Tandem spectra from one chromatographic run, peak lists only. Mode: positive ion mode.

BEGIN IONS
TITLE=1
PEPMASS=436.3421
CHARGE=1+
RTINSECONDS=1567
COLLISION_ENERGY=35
148.951 2
355.210 18
372.945 14
390.195 11
391.086 100
413.342 2
417.681 3
418.331 2
END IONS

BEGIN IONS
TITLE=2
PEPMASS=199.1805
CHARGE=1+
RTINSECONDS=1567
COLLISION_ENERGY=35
74.064 64
100.109 26
117.084 7
139.162 3
153.058 3
155.150 2
157.994 100
163.150 4
181.109 18
END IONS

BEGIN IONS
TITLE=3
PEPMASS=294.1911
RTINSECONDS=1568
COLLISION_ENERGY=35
99.074 3
123.056 4
156.894 2
181.118 2
231.000 15
249.240 100
252.955 6
276.147 12
276.964 5
END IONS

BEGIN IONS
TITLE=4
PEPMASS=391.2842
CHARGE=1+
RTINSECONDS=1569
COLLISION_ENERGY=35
149.037 100
150.098 6
166.970 21
279.027 28
298.810 2
309.121 5
327.075 11
328.128 4
328.983 2
343.974 2
345.173 7
346.969 3
372.137 4
373.134 7
374.109 3
END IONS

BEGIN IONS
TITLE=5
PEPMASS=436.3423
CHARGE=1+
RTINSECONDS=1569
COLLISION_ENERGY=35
149.039 2
298.307 2
355.191 11
372.948 14
390.884 100
395.004 2
418.042 3
END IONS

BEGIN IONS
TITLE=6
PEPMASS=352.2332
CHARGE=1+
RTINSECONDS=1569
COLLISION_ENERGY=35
101.109 3
111.034 8
115.058 10
123.077 19
131.077 4
133.119 4
139.090 3
141.065 3
152.997 3
154.871 4
165.108 6
177.036 3
193.113 4
215.226 4
230.736 14
252.251 6
288.247 19
288.890 100
297.196 2
306.338 6
307.247 10
310.663 2
311.322 43
315.790 2
317.131 2
318.071 2
329.031 2
334.010 60
335.100 8
336.958 3
343.324 3
END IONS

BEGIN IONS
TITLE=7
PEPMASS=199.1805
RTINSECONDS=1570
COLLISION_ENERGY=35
74.082 66
100.104 29
117.140 5
139.022 3
153.155 3
158.078 100
163.031 5
181.124 23
182.160 3
189.994 3
END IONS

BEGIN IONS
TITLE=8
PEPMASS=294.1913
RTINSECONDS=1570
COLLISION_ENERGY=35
123.109 2
172.927 4
230.954 18
249.123 100
252.899 6
258.233 2
267.074 2
276.136 19
277.211 2
END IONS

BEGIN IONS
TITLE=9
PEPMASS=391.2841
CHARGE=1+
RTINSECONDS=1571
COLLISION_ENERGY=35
149.031 100
150.030 3
167.100 23
169.067 3
259.805 6
278.929 37
280.098 2
309.225 5
326.952 11
328.216 3
329.118 3
345.021 6
346.047 4
347.033 6
349.652 3
353.969 2
354.947 2
372.132 7
373.204 4
374.106 3
END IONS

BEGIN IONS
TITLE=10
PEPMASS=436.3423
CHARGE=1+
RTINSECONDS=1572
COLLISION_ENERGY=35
355.128 10
373.162 7
390.343 8
391.011 100
418.173 3
END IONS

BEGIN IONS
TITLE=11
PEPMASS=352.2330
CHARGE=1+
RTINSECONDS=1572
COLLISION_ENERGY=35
101.086 11
113.083 31
115.153 6
123.155 24
125.160 3
131.123 10
139.062 5
157.103 3
158.978 5
173.109 4
181.038 11
195.234 4
236.170 3
246.961 4
254.821 5
264.207 4
265.145 6
270.790 9
278.079 5
279.145 7
288.336 97
289.086 89
302.006 3
310.178 6
311.117 56
315.945 6
319.971 5
323.887 4
328.377 3
329.078 8
332.000 6
334.094 100
335.061 21
337.280 5
343.039 19
344.335 6
END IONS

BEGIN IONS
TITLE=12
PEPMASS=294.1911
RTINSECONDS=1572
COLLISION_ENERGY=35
114.977 4
196.215 2
230.241 4
230.996 18
249.196 100
253.027 6
276.074 16
END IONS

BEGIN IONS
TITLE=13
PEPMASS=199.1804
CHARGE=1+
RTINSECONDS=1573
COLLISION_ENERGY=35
74.085 70
100.139 25
127.068 2
158.075 100
163.027 7
171.009 5
181.137 20
END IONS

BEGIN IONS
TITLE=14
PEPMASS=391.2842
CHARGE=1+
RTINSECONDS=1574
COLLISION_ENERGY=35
149.026 100
150.107 4
167.062 21
261.940 2
278.928 35
297.897 3
309.273 7
326.982 13
328.042 3
329.061 4
344.895 7
346.025 3
347.018 9
350.011 4
353.860 3
355.113 2
372.126 5
373.075 7
373.966 3
END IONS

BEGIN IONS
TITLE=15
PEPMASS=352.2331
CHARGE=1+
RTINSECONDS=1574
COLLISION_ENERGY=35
111.118 3
113.125 18
115.129 4
123.140 15
131.148 16
140.821 4
142.948 3
155.097 4
159.004 7
163.142 4
171.145 3
179.144 16
182.098 5
198.946 11
214.764 9
220.087 3
230.759 5
254.900 5
270.939 3
277.801 5
278.784 3
288.239 28
289.007 100
292.019 3
293.125 3
302.812 2
306.786 31
309.888 4
311.209 33
312.902 6
315.375 5
316.192 3
317.011 3
334.183 75
334.986 7
336.047 6
END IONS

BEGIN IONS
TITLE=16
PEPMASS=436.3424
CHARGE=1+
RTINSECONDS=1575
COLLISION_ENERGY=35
355.118 19
372.292 3
373.018 13
390.388 13
391.111 100
394.753 2
418.076 7
418.894 3
END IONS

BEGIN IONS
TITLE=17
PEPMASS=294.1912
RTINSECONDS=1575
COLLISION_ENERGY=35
101.100 4
196.846 2
220.107 2
231.281 3
248.985 100
252.968 4
253.892 4
275.962 15
277.081 2
284.870 2
END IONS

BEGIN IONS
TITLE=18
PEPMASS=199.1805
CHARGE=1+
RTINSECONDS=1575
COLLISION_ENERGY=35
72.036 3
100.020 20
153.039 3
158.092 100
178.197 5
181.199 18
184.030 3
END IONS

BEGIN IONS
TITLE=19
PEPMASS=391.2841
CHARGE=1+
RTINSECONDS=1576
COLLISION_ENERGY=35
121.070 3
149.085 100
150.138 3
167.167 19
259.282 2
260.073 7
278.949 48
280.111 4
296.968 2
297.944 5
309.154 5
310.224 2
311.120 3
326.970 18
328.110 4
329.007 4
345.169 4
346.181 3
347.161 6
350.822 2
353.836 3
354.930 3
372.151 5
373.143 7
374.157 2
END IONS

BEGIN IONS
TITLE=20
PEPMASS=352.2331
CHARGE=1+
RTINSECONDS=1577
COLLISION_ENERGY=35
109.010 2
115.146 7
121.034 2
123.139 12
131.120 7
136.971 4
141.891 2
171.086 3
179.156 7
181.022 2
184.219 5
201.193 5
205.263 2
217.160 3
269.247 2
270.846 10
278.028 4
288.772 100
306.015 3
307.162 23
311.211 20
316.754 2
321.793 2
334.002 35
334.671 10
335.294 3
342.922 3
END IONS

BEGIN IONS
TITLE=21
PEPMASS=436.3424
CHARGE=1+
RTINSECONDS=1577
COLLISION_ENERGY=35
355.139 22
373.012 12
390.479 24
391.111 100
394.949 4
395.876 2
END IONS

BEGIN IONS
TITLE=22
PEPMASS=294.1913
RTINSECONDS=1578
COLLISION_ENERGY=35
123.106 4
230.822 12
249.133 100
253.084 5
253.969 2
258.245 4
276.215 13
END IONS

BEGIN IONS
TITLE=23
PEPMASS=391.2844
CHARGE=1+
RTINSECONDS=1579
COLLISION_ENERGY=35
149.014 100
150.043 4
167.069 19
260.052 9
260.781 13
278.946 36
280.084 2
299.007 3
309.136 5
326.941 14
328.138 4
329.100 3
344.952 6
346.033 4
347.095 6
348.941 2
349.782 2
353.885 2
354.956 3
372.185 5
373.054 6
END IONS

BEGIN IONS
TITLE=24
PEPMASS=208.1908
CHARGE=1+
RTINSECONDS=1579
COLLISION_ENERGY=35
89.059 4
90.094 7
118.086 3
133.887 15
138.136 20
148.105 3
149.060 8
151.986 22
162.063 8
163.988 2
165.071 5
166.095 12
166.908 69
179.980 33
187.170 5
190.113 27
191.101 11
192.040 100
193.093 96
194.137 10
195.066 9
198.243 3
END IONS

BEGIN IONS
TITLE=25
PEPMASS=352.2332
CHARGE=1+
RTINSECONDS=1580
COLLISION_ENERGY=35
101.121 2
111.098 13
113.149 12
115.156 8
123.154 11
131.114 12
139.143 6
141.069 5
179.194 16
199.149 5
216.862 2
231.189 3
234.253 3
254.996 7
270.241 2
271.229 2
279.093 3
288.072 17
288.896 100
306.331 11
306.998 12
308.097 4
310.979 19
315.903 3
316.880 4
324.055 7
330.159 4
334.054 27
335.145 9
337.040 5
END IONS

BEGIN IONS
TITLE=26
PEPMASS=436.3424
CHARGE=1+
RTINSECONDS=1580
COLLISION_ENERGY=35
337.000 2
355.219 20
373.302 10
390.939 100
394.788 2
418.243 5
END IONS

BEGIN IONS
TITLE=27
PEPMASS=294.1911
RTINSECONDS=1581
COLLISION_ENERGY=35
173.211 2
181.081 2
230.790 10
249.163 100
253.050 4
258.124 2
276.013 8
END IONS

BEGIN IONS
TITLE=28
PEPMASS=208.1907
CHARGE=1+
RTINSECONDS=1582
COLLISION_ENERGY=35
89.097 4
133.178 8
145.151 4
149.114 2
151.087 12
163.036 5
165.017 3
166.988 7
179.047 2
189.162 5
191.024 29
192.143 4
193.104 100
194.096 3
195.005 2
END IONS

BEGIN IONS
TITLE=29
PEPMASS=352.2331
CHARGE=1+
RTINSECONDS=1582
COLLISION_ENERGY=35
111.136 5
114.955 14
121.019 8
125.151 8
138.920 5
157.169 3
159.105 5
173.139 3
179.121 12
183.008 2
215.016 3
217.244 2
228.022 3
230.236 9
230.893 5
242.128 4
255.256 4
270.809 5
278.080 5
288.257 38
288.858 100
291.153 3
306.070 22
307.187 15
308.019 2
309.100 2
311.066 26
314.241 5
321.316 3
329.252 2
331.980 7
334.186 45
335.080 10
337.124 3
343.385 6
END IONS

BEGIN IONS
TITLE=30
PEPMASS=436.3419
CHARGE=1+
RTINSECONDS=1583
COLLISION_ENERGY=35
313.359 3
355.128 14
372.730 8
390.383 17
391.086 100
395.106 4
418.253 8
419.277 2
END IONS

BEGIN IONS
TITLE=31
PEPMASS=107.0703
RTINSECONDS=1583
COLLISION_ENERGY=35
79.107 6
89.082 100
END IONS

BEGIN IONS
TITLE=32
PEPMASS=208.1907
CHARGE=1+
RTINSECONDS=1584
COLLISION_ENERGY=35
89.121 4
133.129 6
145.129 4
149.049 3
151.038 18
163.212 3
167.006 9
179.008 3
180.087 2
189.034 7
190.044 3
191.048 36
192.935 100
195.007 2
197.935 2
END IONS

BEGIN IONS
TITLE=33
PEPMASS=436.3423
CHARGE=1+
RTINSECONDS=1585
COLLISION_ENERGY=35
354.800 3
355.427 12
373.180 4
390.251 9
391.076 100
418.203 9
END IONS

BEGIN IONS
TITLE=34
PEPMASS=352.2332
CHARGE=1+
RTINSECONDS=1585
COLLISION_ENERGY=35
111.144 3
113.120 35
114.971 3
123.162 11
125.042 17
139.183 4
155.163 2
161.038 4
170.909 4
173.224 3
179.107 10
200.231 5
255.065 3
264.118 2
271.031 10
278.087 4
281.287 4
284.958 2
287.268 5
288.137 5
288.874 100
293.036 3
296.004 3
306.121 4
307.268 8
311.193 34
316.329 7
328.917 11
334.075 59
334.905 4
337.180 8
END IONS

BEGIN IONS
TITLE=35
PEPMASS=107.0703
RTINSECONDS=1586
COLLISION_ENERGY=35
79.005 7
88.985 100
END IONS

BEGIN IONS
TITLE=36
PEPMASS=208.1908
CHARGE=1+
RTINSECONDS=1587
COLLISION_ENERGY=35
88.970 5
133.084 8
145.033 5
149.148 3
151.139 16
161.120 4
163.100 5
166.051 3
166.994 8
179.148 4
189.032 7
191.090 33
193.015 100
END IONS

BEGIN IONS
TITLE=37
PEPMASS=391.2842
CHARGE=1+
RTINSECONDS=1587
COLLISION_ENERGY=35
149.010 100
167.083 18
258.729 3
260.306 15
261.031 5
278.937 38
345.186 4
346.017 3
349.975 2
373.356 6
END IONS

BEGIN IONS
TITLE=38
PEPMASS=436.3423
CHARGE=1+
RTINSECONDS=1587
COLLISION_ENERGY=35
149.040 3
355.117 15
372.288 5
373.132 13
390.390 17
391.128 100
394.950 4
418.114 9
419.196 4
END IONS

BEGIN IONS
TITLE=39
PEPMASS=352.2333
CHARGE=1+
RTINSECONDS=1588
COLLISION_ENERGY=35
111.145 3
112.998 15
114.940 5
123.139 8
125.111 3
138.982 8
143.093 2
155.115 2
173.076 3
179.153 12
181.006 6
278.935 6
288.229 10
288.901 100
307.065 16
311.175 9
328.226 5
333.976 33
334.698 6
END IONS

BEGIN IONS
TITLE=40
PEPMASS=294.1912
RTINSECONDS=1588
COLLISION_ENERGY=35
101.090 3
121.064 3
220.179 3
230.901 15
249.148 100
252.925 9
258.270 3
266.179 2
272.000 2
276.058 24
277.027 2
END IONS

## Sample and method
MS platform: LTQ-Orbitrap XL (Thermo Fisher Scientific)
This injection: blank injection
Data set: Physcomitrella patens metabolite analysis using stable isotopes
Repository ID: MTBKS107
